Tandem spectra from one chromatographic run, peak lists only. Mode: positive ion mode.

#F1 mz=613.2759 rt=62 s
n                  m/z (Th)           Relative intensity
--------------------------------------------------------
1                  301.1406           17
2                  335.1259           100
3                  613.2844           20

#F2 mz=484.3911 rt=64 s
n                  m/z (Th)           Relative intensity
--------------------------------------------------------
1                  88.1123            11
2                  327.2036           13
3                  389.3398           6
4                  403.3587           37
5                  413.3432           31
6                  421.3688           8
7                  431.3543           58
8                  449.3640           45
9                  467.3700           77
10                 484.3862           100

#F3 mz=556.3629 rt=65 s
n                  m/z (Th)           Relative intensity
--------------------------------------------------------
1                  104.1049           8
2                  347.3027           9
3                  371.2341           8
4                  485.3973           14
5                  497.2030           57
6                  503.4040           31
7                  520.4024           8
8                  521.4154           100
9                  539.4283           44
10                 556.3612           65

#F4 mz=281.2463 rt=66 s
n                  m/z (Th)           Relative intensity
--------------------------------------------------------
1                  121.0277           5
2                  149.0224           52
3                  150.0277           72
4                  151.0283           100
5                  205.0840           6
6                  206.0904           6
7                  207.0917           17
8                  245.2290           6
9                  263.2403           16
10                 281.2444           15

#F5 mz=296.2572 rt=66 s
n                  m/z (Th)           Relative intensity
--------------------------------------------------------
1                  121.0288           3
2                  149.0232           100
3                  205.0873           16
4                  279.1599           23
5                  296.2570           14

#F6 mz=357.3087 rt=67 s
n                  m/z (Th)           Relative intensity
--------------------------------------------------------
1                  59.0633            100
2                  172.1201           14
3                  190.1301           9
4                  227.0462           11
5                  284.1114           17
6                  340.1814           47
7                  340.2470           21
8                  340.3099           13
9                  340.3589           26
10                 357.3135           100

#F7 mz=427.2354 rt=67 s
n                  m/z (Th)           Relative intensity
--------------------------------------------------------
1                  59.0625            20
2                  119.0802           1
3                  133.0622           1
4                  149.0337           1
5                  373.3235           1
6                  391.3283           3
7                  395.1888           3
8                  409.3358           2
9                  410.2344           1
10                 427.2401           100

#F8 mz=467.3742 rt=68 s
n                  m/z (Th)           Relative intensity
--------------------------------------------------------
1                  319.2638           5
2                  337.2504           5
3                  367.3422           5
4                  389.3465           6
5                  395.3272           6
6                  403.3625           14
7                  413.3415           23
8                  431.3558           57
9                  449.3664           48
10                 467.3719           100

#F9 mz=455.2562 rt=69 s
n                  m/z (Th)           Relative intensity
--------------------------------------------------------
1                  59.0622            100
2                  391.3575           5
3                  395.3518           6
4                  401.3404           12
5                  402.3081           4
6                  419.3426           5
7                  419.3640           4
8                  437.3653           3

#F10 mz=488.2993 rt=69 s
n                  m/z (Th)           Relative intensity
--------------------------------------------------------
1                  119.0836           30
2                  135.0789           13
3                  281.1380           10
4                  281.2487           9
5                  359.2111           11
6                  415.2140           100
7                  417.3758           10
8                  471.2760           12
9                  471.3406           33
10                 488.3018           86

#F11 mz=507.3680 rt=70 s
n                  m/z (Th)           Relative intensity
--------------------------------------------------------
1                  59.0643            36
2                  205.1635           35
3                  227.1239           100
4                  319.2217           37
5                  339.2437           32
6                  365.1565           33
7                  472.3541           82
8                  489.3587           38
9                  490.3519           38
10                 490.3832           38

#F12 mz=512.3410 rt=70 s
n                  m/z (Th)           Relative intensity
--------------------------------------------------------
1                  184.0717           12
2                  327.2028           4
3                  431.3881           4
4                  441.3638           6
5                  459.3739           7
6                  468.3604           9
7                  477.3920           13
8                  494.3252           5
9                  495.4009           11
10                 512.3356           100

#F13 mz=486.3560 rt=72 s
n                  m/z (Th)           Relative intensity
--------------------------------------------------------
1                  88.1130            31
2                  397.3484           15
3                  399.2536           7
4                  405.3741           21
5                  415.3597           37
6                  433.3694           56
7                  451.3805           45
8                  469.3586           10
9                  469.3960           26
10                 486.3582           100

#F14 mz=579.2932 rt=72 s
n                  m/z (Th)           Relative intensity
--------------------------------------------------------
1                  184.0730           14
2                  185.0755           3
3                  301.1425           25
4                  503.3332           4
5                  520.3405           13
6                  521.3447           100
7                  579.2991           13

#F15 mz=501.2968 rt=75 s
n                  m/z (Th)           Relative intensity
--------------------------------------------------------
1                  59.0620            20
2                  458.2328           1
3                  465.3687           1
4                  501.2992           100

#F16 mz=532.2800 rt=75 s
n                  m/z (Th)           Relative intensity
--------------------------------------------------------
1                  104.1074           4
2                  184.0716           1
3                  415.2065           1
4                  473.2068           17
5                  497.3898           2
6                  503.3298           1
7                  514.3889           1
8                  515.3547           2
9                  521.3510           1
10                 532.2819           100

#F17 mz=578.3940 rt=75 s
n                  m/z (Th)           Relative intensity
--------------------------------------------------------
1                  184.0732           15
2                  502.3317           7
3                  520.3412           100
4                  578.3947           15

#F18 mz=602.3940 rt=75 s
n                  m/z (Th)           Relative intensity
--------------------------------------------------------
1                  184.0731           11
2                  526.3336           6
3                  544.3425           100
4                  602.3939           18

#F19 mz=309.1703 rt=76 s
n                  m/z (Th)           Relative intensity
--------------------------------------------------------
1                  105.0713           7
2                  133.0649           100
3                  159.1148           12
4                  172.0855           7
5                  201.0916           10
6                  231.1013           62
7                  249.1153           42
8                  249.1884           7
9                  292.2577           39
10                 309.1720           31

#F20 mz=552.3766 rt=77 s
n                  m/z (Th)           Relative intensity
--------------------------------------------------------
1                  104.1070           3
2                  184.0733           11
3                  476.3201           5
4                  493.3020           3
5                  494.3239           100
6                  517.3867           7
7                  552.3737           22

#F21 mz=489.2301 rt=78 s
n                  m/z (Th)           Relative intensity
--------------------------------------------------------
1                  59.0629            26
2                  119.0859           3
3                  120.0900           6
4                  135.0772           5
5                  281.1311           3
6                  392.3438           3
7                  416.2126           5
8                  454.3891           3
9                  472.2725           12
10                 489.2256           100

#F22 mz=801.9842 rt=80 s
n                  m/z (Th)           Relative intensity
--------------------------------------------------------
1                  483.2498           24
2                  520.3425           11
3                  542.3217           100
4                  543.3143           4
5                  558.2957           3
6                  801.9839           45

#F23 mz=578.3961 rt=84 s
n                  m/z (Th)           Relative intensity
--------------------------------------------------------
1                  184.0731           10
2                  502.3312           7
3                  520.3418           100
4                  578.3952           16

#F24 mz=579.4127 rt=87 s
n                  m/z (Th)           Relative intensity
--------------------------------------------------------
1                  184.0733           8
2                  301.1425           47
3                  503.3381           6
4                  519.3250           6
5                  520.3441           11
6                  521.3461           100

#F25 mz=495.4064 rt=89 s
n                  m/z (Th)           Relative intensity
--------------------------------------------------------
1                  184.0738           88
2                  267.1667           19
3                  431.3868           30
4                  454.1645           50
5                  459.3870           57
6                  477.2263           20
7                  477.3255           19
8                  477.4044           43
9                  478.3283           36
10                 495.4101           100

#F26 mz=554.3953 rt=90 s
n                  m/z (Th)           Relative intensity
--------------------------------------------------------
1                  184.0734           21
2                  478.3301           8
3                  496.3414           100
4                  554.3947           16

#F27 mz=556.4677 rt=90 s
n                  m/z (Th)           Relative intensity
--------------------------------------------------------
1                  89.0602            10
2                  133.0856           22
3                  177.1124           15
4                  184.0730           10
5                  371.2299           100
6                  497.3452           16
7                  498.3472           79
8                  503.4111           26
9                  521.4230           83
10                 539.4253           52

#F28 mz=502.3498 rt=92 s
n                  m/z (Th)           Relative intensity
--------------------------------------------------------
1                  104.1080           2
2                  291.2374           2
3                  313.2790           4
4                  319.2853           2
5                  359.2067           4
6                  361.2768           3
7                  399.2533           2
8                  443.2741           29
9                  485.3498           12
10                 502.3523           100

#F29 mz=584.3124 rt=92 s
n                  m/z (Th)           Relative intensity
--------------------------------------------------------
1                  104.1083           4
2                  184.0737           5
3                  421.2346           7
4                  479.3332           2
5                  496.3456           12
6                  497.3442           45
7                  525.2385           13
8                  549.4543           5
9                  567.4469           2
10                 584.3110           100

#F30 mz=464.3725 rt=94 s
n                  m/z (Th)           Relative intensity
--------------------------------------------------------
1                  135.0803           9
2                  153.0907           9
3                  163.1470           13
4                  205.1598           20
5                  223.1708           75
6                  401.3416           14
7                  411.3273           34
8                  429.3391           39
9                  447.3487           100
10                 464.3773           76

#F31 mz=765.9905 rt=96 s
n                  m/z (Th)           Relative intensity
--------------------------------------------------------
1                  459.2513           21
2                  518.3209           100
3                  519.3302           3
4                  765.9890           29

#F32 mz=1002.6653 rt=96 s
n                  m/z (Th)           Relative intensity
--------------------------------------------------------
1                  496.3422           6
2                  510.3525           1
3                  518.3228           3
4                  534.2976           2
5                  754.9891           1
6                  991.6821           21
7                  992.6844           1
8                  1002.6628          100

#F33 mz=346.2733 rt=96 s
n                  m/z (Th)           Relative intensity
--------------------------------------------------------
1                  98.9844            8
2                  196.0418           8
3                  214.0509           6
4                  252.9956           8
5                  284.0150           9
6                  302.0324           19
7                  311.2946           8
8                  329.0087           18
9                  329.2491           10
10                 346.2753           100

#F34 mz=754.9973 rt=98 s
n                  m/z (Th)           Relative intensity
--------------------------------------------------------
1                  104.1070           4
2                  184.0732           5
3                  459.2487           17
4                  478.3305           6
5                  496.3404           85
6                  518.3239           100
7                  754.9944           59

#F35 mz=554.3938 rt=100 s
n                  m/z (Th)           Relative intensity
--------------------------------------------------------
1                  184.0733           13
2                  478.3316           9
3                  496.3411           100
4                  554.3953           14

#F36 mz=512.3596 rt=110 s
n                  m/z (Th)           Relative intensity
--------------------------------------------------------
1                  184.0730           19
2                  185.0748           9
3                  186.0769           7
4                  327.2035           5
5                  441.3774           3
6                  459.3835           4
7                  477.3962           8
8                  494.3539           4
9                  495.4039           16
10                 512.3656           100

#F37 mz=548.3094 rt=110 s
n                  m/z (Th)           Relative intensity
--------------------------------------------------------
1                  104.1077           11
2                  119.0858           4
3                  124.9972           5
4                  162.9538           8
5                  184.0724           100
6                  489.2407           77
7                  530.3643           18
8                  531.2725           15
9                  546.5906           4
10                 546.6151           5

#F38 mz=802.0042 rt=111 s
n                  m/z (Th)           Relative intensity
--------------------------------------------------------
1                  104.1078           3
2                  184.0779           2
3                  504.2840           1
4                  504.3531           2
5                  518.3279           2
6                  522.3685           2
7                  541.3278           4
8                  541.3488           3
9                  545.3445           1
10                 802.0104           100

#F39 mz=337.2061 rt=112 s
n                  m/z (Th)           Relative intensity
--------------------------------------------------------
1                  59.0624            100
2                  89.0584            7
3                  133.0888           5
4                  151.0976           42
5                  152.0990           24
6                  279.0922           6
7                  319.1961           49
8                  319.2676           6
9                  320.2925           30
10                 337.2112           65

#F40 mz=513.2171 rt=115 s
n                  m/z (Th)           Relative intensity
--------------------------------------------------------
1                  184.0723           11
2                  185.0751           6
3                  186.0771           9
4                  432.3951           4
5                  457.1510           100
6                  478.3998           5
7                  495.3531           6
8                  496.4060           8
9                  513.2175           38

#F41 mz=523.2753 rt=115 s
n                  m/z (Th)           Relative intensity
--------------------------------------------------------
1                  86.0975            3
2                  104.1073           22
3                  105.1113           6
4                  125.0002           5
5                  184.0735           100
6                  185.0766           28
7                  340.2958           5
8                  505.3506           61
9                  521.6985           5

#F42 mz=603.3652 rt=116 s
n                  m/z (Th)           Relative intensity
--------------------------------------------------------
1                  301.1425           25
2                  323.1903           8
3                  325.2152           100
4                  603.3594           36

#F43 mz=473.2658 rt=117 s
n                  m/z (Th)           Relative intensity
--------------------------------------------------------
1                  59.0618            10
2                  146.9790           2
3                  327.3034           1
4                  353.2366           1
5                  405.2056           1
6                  413.2659           1
7                  455.3283           1
8                  455.3560           2
9                  473.2674           100

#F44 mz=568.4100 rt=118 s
n                  m/z (Th)           Relative intensity
--------------------------------------------------------
1                  184.0733           11
2                  492.3468           7
3                  510.3581           100
4                  568.4120           16

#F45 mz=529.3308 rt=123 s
n                  m/z (Th)           Relative intensity
--------------------------------------------------------
1                  104.1068           5
2                  327.2875           3
3                  328.2082           4
4                  329.2065           7
5                  330.2180           3
6                  470.2900           7
7                  492.3664           3
8                  512.1782           2
9                  512.4275           5
10                 529.3341           100

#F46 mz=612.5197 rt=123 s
n                  m/z (Th)           Relative intensity
--------------------------------------------------------
1                  279.2285           4
2                  391.3604           6
3                  405.3821           4
4                  435.3475           6
5                  559.4773           24
6                  577.4841           100
7                  595.4981           42
8                  612.5232           16

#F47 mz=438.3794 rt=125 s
n                  m/z (Th)           Relative intensity
--------------------------------------------------------
1                  89.0609            14
2                  133.0860           25
3                  177.1122           7
4                  195.1228           4
5                  239.1503           100
6                  266.2847           4
7                  421.3559           51
8                  438.3822           81

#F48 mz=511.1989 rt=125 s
n                  m/z (Th)           Relative intensity
--------------------------------------------------------
1                  86.0966            3
2                  104.1069           17
3                  105.1104           5
4                  124.9994           4
5                  184.0738           76
6                  185.0758           22
7                  328.2936           4
8                  455.1378           51
9                  493.3497           48
10                 511.2025           100

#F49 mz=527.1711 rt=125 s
n                  m/z (Th)           Relative intensity
--------------------------------------------------------
1                  89.0607            4
2                  133.0857           5
3                  223.0535           3
4                  327.2044           16
5                  328.2069           13
6                  454.1288           11
7                  471.1162           13
8                  510.1931           40
9                  510.4093           8
10                 527.1747           100

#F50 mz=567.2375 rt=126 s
n                  m/z (Th)           Relative intensity
--------------------------------------------------------
1                  59.0631            10
2                  507.2693           4
3                  507.3249           1
4                  507.3476           2
5                  509.3797           10
6                  526.2450           1
7                  531.4349           1
8                  532.4545           4
9                  549.4631           6
10                 567.2418           100

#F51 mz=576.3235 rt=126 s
n                  m/z (Th)           Relative intensity
--------------------------------------------------------
1                  88.1133            23
2                  119.0858           4
3                  263.1289           2
4                  397.2004           2
5                  531.2764           15
6                  574.4883           1
7                  576.3267           100

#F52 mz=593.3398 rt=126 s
n                  m/z (Th)           Relative intensity
--------------------------------------------------------
1                  455.1367           17
2                  475.3767           14
3                  477.1152           56
4                  511.2015           69
5                  534.2815           21
6                  557.4504           27
7                  557.4748           37
8                  558.4581           90
9                  575.4694           100
10                 576.4781           29

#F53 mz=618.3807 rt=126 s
n                  m/z (Th)           Relative intensity
--------------------------------------------------------
1                  88.1129            29
2                  531.2761           2
3                  616.4165           1
4                  618.3799           100

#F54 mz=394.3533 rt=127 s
n                  m/z (Th)           Relative intensity
--------------------------------------------------------
1                  89.0610            16
2                  133.0857           17
3                  151.0960           4
4                  177.1133           6
5                  195.1235           100
6                  377.3288           73
7                  394.3556           50

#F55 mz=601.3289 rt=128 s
n                  m/z (Th)           Relative intensity
--------------------------------------------------------
1                  71.0619            15
2                  345.2107           1
3                  531.2596           1
4                  601.3286           100

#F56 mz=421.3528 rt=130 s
n                  m/z (Th)           Relative intensity
--------------------------------------------------------
1                  88.1128            6
2                  239.1478           21
3                  279.2194           9
4                  361.1610           12
5                  361.2254           25
6                  379.2298           19
7                  398.2790           6
8                  403.3514           17
9                  404.3092           7
10                 421.3479           100

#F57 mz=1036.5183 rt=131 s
n                  m/z (Th)           Relative intensity
--------------------------------------------------------
1                  119.0844           3
2                  397.2021           5
3                  411.1859           3
4                  506.3581           3
5                  531.2766           100
6                  547.2727           6
7                  548.3005           54
8                  1036.5125          62

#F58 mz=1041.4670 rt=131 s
n                  m/z (Th)           Relative intensity
--------------------------------------------------------
1                  510.3567           9
2                  511.3583           8
3                  553.2592           100
4                  1041.4705          70

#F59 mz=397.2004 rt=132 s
n                  m/z (Th)           Relative intensity
--------------------------------------------------------
1                  119.0870           17
2                  263.1320           5
3                  295.1955           30
4                  296.1971           100
5                  314.2074           7
6                  315.1674           6
7                  337.2266           8
8                  356.2232           13
9                  380.2884           4
10                 397.2010           35

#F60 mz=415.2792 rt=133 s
n                  m/z (Th)           Relative intensity
--------------------------------------------------------
1                  119.0851           6
2                  295.1957           100
3                  313.2093           5
4                  355.2185           22
5                  415.2800           63

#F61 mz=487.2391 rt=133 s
n                  m/z (Th)           Relative intensity
--------------------------------------------------------
1                  151.0515           2
2                  217.0983           8
3                  235.1095           18
4                  281.0710           15
5                  431.1748           2
6                  434.3877           1
7                  443.3166           2
8                  444.2686           4
9                  452.3902           1
10                 487.2392           100

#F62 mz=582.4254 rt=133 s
n                  m/z (Th)           Relative intensity
--------------------------------------------------------
1                  184.0736           29
2                  506.3603           4
3                  524.3732           100
4                  582.4235           22

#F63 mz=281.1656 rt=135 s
n                  m/z (Th)           Relative intensity
--------------------------------------------------------
1                  121.0275           5
2                  122.0301           3
3                  125.1317           3
4                  149.0230           57
5                  150.0261           93
6                  151.0279           100
7                  205.0855           5
8                  206.0912           10
9                  207.0918           19
10                 281.1665           30

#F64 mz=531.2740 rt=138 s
n                  m/z (Th)           Relative intensity
--------------------------------------------------------
1                  119.0853           38
2                  133.0650           7
3                  235.1471           2
4                  263.1281           6
5                  279.1240           3
6                  307.1180           4
7                  397.2021           8
8                  411.1825           6
9                  472.3096           18
10                 531.2769           100

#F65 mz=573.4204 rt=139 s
n                  m/z (Th)           Relative intensity
--------------------------------------------------------
1                  217.0507           16
2                  453.1794           59
3                  459.3386           14
4                  513.3043           16
5                  513.3300           14
6                  537.4318           15
7                  554.3276           16
8                  555.4447           82
9                  556.3848           10
10                 573.4162           100

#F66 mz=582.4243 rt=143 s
n                  m/z (Th)           Relative intensity
--------------------------------------------------------
1                  184.0736           11
2                  506.3635           8
3                  524.3730           100
4                  582.4272           14

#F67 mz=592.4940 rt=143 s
n                  m/z (Th)           Relative intensity
--------------------------------------------------------
1                  279.2286           11
2                  389.3445           8
3                  403.3589           8
4                  521.4258           9
5                  534.3947           10
6                  539.4503           19
7                  557.4560           100
8                  562.3302           14
9                  575.4675           77
10                 592.4906           61

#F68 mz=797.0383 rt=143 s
n                  m/z (Th)           Relative intensity
--------------------------------------------------------
1                  104.1062           3
2                  184.0735           4
3                  487.2808           13
4                  506.3669           7
5                  524.3734           73
6                  546.3548           100
7                  797.0416           58

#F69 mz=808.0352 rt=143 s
n                  m/z (Th)           Relative intensity
--------------------------------------------------------
1                  487.2823           18
2                  546.3554           100
3                  808.0389           29

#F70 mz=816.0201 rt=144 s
n                  m/z (Th)           Relative intensity
--------------------------------------------------------
1                  104.1047           5
2                  487.2747           16
3                  503.2517           20
4                  546.3545           58
5                  562.3341           100
6                  786.4943           6
7                  816.0239           45

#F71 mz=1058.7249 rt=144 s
n                  m/z (Th)           Relative intensity
--------------------------------------------------------
1                  524.3752           7
2                  546.3552           5
3                  1047.7423          31
4                  1048.7628          2
5                  1058.7295          100

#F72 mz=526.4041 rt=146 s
n                  m/z (Th)           Relative intensity
--------------------------------------------------------
1                  104.1071           27
2                  105.1103           10
3                  124.9997           6
4                  184.0738           100
5                  185.0767           50
6                  186.0782           36
7                  343.3145           7
8                  449.2965           4
9                  508.3697           89
10                 524.7053           7

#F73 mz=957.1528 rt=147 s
n                  m/z (Th)           Relative intensity
--------------------------------------------------------
1                  104.1080           5
2                  487.2787           4
3                  546.3548           35
4                  547.3656           2
5                  616.1783           6
6                  617.1785           7
7                  675.2654           3
8                  816.0289           17
9                  901.4665           3
10                 957.1511           100

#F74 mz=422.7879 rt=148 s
n                  m/z (Th)           Relative intensity
--------------------------------------------------------
1                  112.9923           7
2                  162.9458           9
3                  184.0743           16
4                  240.0996           12
5                  282.1696           10
6                  296.0652           7
7                  321.2137           98
8                  322.2101           28
9                  323.2284           29
10                 422.7922           100

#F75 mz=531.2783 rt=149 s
n                  m/z (Th)           Relative intensity
--------------------------------------------------------
1                  119.0856           37
2                  133.0639           8
3                  235.1491           2
4                  263.1294           6
5                  307.1194           4
6                  397.2029           8
7                  411.1826           6
8                  471.3065           3
9                  472.3101           22
10                 531.2759           100

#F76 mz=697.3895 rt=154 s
n                  m/z (Th)           Relative intensity
--------------------------------------------------------
1                  525.1801           6
2                  581.2460           26
3                  637.3088           100

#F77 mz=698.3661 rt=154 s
n                  m/z (Th)           Relative intensity
--------------------------------------------------------
1                  526.1868           4
2                  581.2462           5
3                  582.2487           22
4                  637.3051           11
5                  638.3120           100
6                  698.3686           18

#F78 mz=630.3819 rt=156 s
n                  m/z (Th)           Relative intensity
--------------------------------------------------------
1                  100.1106           5
2                  119.0849           7
3                  307.1162           3
4                  355.0690           10
5                  397.1779           5
6                  531.2703           32
7                  531.3349           6
8                  600.3149           18
9                  613.5057           4
10                 630.3828           100

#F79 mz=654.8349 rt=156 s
n                  m/z (Th)           Relative intensity
--------------------------------------------------------
1                  337.0258           5
2                  393.0876           4
3                  469.1207           3
4                  525.1825           15
5                  581.2455           51
6                  582.2480           13
7                  637.3077           100
8                  638.3120           48

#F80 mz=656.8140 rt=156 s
n                  m/z (Th)           Relative intensity
--------------------------------------------------------
1                  525.1847           6
2                  527.1870           7
3                  581.2400           27
4                  582.2487           8
5                  583.2507           32
6                  637.3047           89
7                  639.3127           100
8                  640.3177           11
9                  654.3311           14
10                 656.8135           30

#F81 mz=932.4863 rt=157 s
n                  m/z (Th)           Relative intensity
--------------------------------------------------------
1                  581.2427           11
2                  637.3076           100
3                  654.3347           53
4                  932.4841           16

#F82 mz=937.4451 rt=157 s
n                  m/z (Th)           Relative intensity
--------------------------------------------------------
1                  301.1418           38
2                  659.2878           95
3                  937.4440           100

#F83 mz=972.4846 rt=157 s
n                  m/z (Th)           Relative intensity
--------------------------------------------------------
1                  581.2458           15
2                  637.3072           100
3                  638.3141           8
4                  654.3350           39
5                  972.4866           34

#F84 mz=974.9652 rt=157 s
n                  m/z (Th)           Relative intensity
--------------------------------------------------------
1                  581.2397           15
2                  637.3065           100
3                  638.3062           14
4                  639.3150           5
5                  640.3196           3
6                  654.3304           21
7                  659.2892           71
8                  660.2906           7
9                  966.4509           6
10                 974.9644           86

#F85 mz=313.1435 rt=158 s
n                  m/z (Th)           Relative intensity
--------------------------------------------------------
1                  65.0367            6
2                  67.0582            8
3                  91.0548            95
4                  149.0224           100
5                  205.0873           43
6                  222.1196           5
7                  271.9347           4
8                  281.2485           4
9                  295.2878           5
10                 313.1464           49

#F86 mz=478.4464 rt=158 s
n                  m/z (Th)           Relative intensity
--------------------------------------------------------
1                  88.1129            100
2                  167.9926           11
3                  397.3070           11
4                  418.3419           9
5                  442.3791           23
6                  443.3438           15
7                  443.3711           12
8                  460.3951           6
9                  461.3638           16
10                 478.4425           80

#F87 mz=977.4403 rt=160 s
n                  m/z (Th)           Relative intensity
--------------------------------------------------------
1                  659.2870           95
2                  660.2908           8
3                  977.4393           100

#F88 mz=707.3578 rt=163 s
n                  m/z (Th)           Relative intensity
--------------------------------------------------------
1                  71.0618            12
2                  177.1356           1
3                  184.0692           2
4                  429.2275           1
5                  647.2962           2
6                  647.3675           2
7                  647.4058           1
8                  647.4617           2
9                  654.1100           1
10                 707.3615           100

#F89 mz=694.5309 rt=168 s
n                  m/z (Th)           Relative intensity
--------------------------------------------------------
1                  579.5359           100
2                  694.5378           30

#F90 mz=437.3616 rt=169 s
n                  m/z (Th)           Relative intensity
--------------------------------------------------------
1                  235.0710           2
2                  261.0419           5
3                  364.1783           2
4                  377.1269           19
5                  401.3408           4
6                  419.3376           2
7                  419.3581           3
8                  420.2598           4
9                  435.8236           2
10                 437.3607           100

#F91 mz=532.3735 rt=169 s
n                  m/z (Th)           Relative intensity
--------------------------------------------------------
1                  119.0854           61
2                  120.0880           23
3                  133.0645           10
4                  263.1289           10
5                  264.1310           8
6                  308.1226           8
7                  398.2063           14
8                  412.1912           11
9                  473.3013           43
10                 532.3755           100

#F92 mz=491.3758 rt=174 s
n                  m/z (Th)           Relative intensity
--------------------------------------------------------
1                  89.0596            7
2                  133.0852           7
3                  177.1084           3
4                  221.1362           4
5                  362.2224           5
6                  473.4394           8
7                  474.3547           4
8                  474.3996           4
9                  482.8623           32
10                 491.3778           100

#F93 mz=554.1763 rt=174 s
n                  m/z (Th)           Relative intensity
--------------------------------------------------------
1                  207.0324           8
2                  223.0639           22
3                  267.0002           15
4                  281.0510           20
5                  297.0818           5
6                  355.0715           63
7                  371.1024           100
8                  519.1384           5
9                  537.1524           11
10                 554.1754           32

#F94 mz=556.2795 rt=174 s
n                  m/z (Th)           Relative intensity
--------------------------------------------------------
1                  159.0804           16
2                  223.0625           9
3                  355.0712           12
4                  357.0695           30
5                  371.1009           16
6                  372.1011           11
7                  373.0994           53
8                  483.1924           9
9                  539.2573           100
10                 556.2812           13

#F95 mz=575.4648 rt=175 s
n                  m/z (Th)           Relative intensity
--------------------------------------------------------
1                  149.0234           6
2                  205.0841           5
3                  279.1614           11
4                  280.1653           9
5                  403.3639           6
6                  433.1525           15
7                  521.4402           4
8                  539.4466           10
9                  557.4563           36
10                 575.4654           100

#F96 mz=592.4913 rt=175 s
n                  m/z (Th)           Relative intensity
--------------------------------------------------------
1                  279.2304           10
2                  389.3434           6
3                  403.3517           7
4                  433.1649           5
5                  461.3724           5
6                  521.4370           14
7                  539.4510           19
8                  557.4604           100
9                  575.4681           94
10                 592.4897           47

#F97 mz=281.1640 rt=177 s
n                  m/z (Th)           Relative intensity
--------------------------------------------------------
1                  121.0276           3
2                  123.0322           3
3                  149.0236           45
4                  150.0272           81
5                  151.0282           100
6                  205.0912           3
7                  206.0879           7
8                  207.0898           19
9                  281.1657           24

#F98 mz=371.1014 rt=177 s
n                  m/z (Th)           Relative intensity
--------------------------------------------------------
1                  59.0624            26
2                  73.0468            11
3                  129.0537           6
4                  248.9955           9
5                  250.9680           18
6                  267.0024           54
7                  281.0512           10
8                  353.3031           10
9                  355.0727           100
10                 371.1047           64

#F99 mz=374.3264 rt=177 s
n                  m/z (Th)           Relative intensity
--------------------------------------------------------
1                  121.1032           12
2                  135.1163           9
3                  149.1345           7
4                  247.2462           24
5                  265.2526           74
6                  283.2636           9
7                  325.2785           6
8                  339.2914           82
9                  357.3006           100
10                 374.3228           54

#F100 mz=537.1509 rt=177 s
n                  m/z (Th)           Relative intensity
--------------------------------------------------------
1                  104.1072           12
2                  223.0573           12
3                  266.9969           29
4                  281.0518           38
5                  355.0681           100
6                  371.1023           88
7                  403.2136           28
8                  481.1622           16
9                  519.4658           13
10                 537.1539           34

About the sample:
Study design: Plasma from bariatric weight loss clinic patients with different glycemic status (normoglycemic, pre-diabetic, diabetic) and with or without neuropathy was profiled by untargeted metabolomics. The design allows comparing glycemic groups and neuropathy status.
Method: reversed-phase LC-MS positive mode QTOF
Run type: pooled QC
Project: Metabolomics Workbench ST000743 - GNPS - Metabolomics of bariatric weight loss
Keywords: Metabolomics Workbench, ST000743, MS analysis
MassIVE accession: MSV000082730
